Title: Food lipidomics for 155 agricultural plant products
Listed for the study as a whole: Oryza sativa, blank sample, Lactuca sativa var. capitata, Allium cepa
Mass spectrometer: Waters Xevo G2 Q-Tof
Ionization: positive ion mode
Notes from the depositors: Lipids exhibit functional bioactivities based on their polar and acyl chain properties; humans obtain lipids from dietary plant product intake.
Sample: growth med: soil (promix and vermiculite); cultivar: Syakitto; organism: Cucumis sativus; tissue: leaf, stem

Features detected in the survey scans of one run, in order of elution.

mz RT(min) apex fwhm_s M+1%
872.570 11.17 7.4e2 4 -
199.172 11.17 7.2e2 3 -
690.503 11.17 6.0e2 2 -
712.498 11.17 5.4e2 2 -
188.959 11.17 1.3e3 11 -
713.501 11.17 6.1e2 3 -
427.376 11.17 5.5e2 4 -
207.156 11.17 4.8e2 1 -
758.575 11.17 4.8e2 2 44
573.496 11.17 3.6e2 1 -
279.160 11.18 6.4e2 5 -
994.937 11.18 5.6e2 3 -
158.151 11.18 4.2e2 3 -
689.480 11.18 4.7e2 1 -
183.146 11.19 6.4e2 3 -
690.520 11.19 4.2e2 3 -
137.105 11.19 3.9e2 2 -
871.568 11.19 1.0e3 3 -
894.544 11.19 5.7e2 8 -
301.219 11.19 4.9e2 2 -
537.441 11.19 4.6e2 4 -
710.475 11.19 4.4e2 3 -
125.108 11.20 5.6e2 3 -
715.418 11.20 5.3e2 2 -
139.124 11.20 4.8e2 6 -
995.948 11.20 4.1e2 2 -
710.431 11.20 4.0e2 2 -
573.490 11.20 3.8e2 2 -
756.541 11.20 6.1e2 2 -
155.116 11.20 4.4e2 2 -
969.934 11.21 5.1e2 2 -
450.350 11.21 4.1e2 4 -
156.132 11.22 4.6e2 4 -
171.149 11.22 6.8e2 4 -
984.968 11.22 6.1e2 3 -
392.283 11.23 6.1e2 4 -
693.453 11.23 6.0e2 2 -
984.924 11.23 5.2e2 2 -
207.159 11.23 4.7e2 6 -
943.949 11.23 4.4e2 1 -
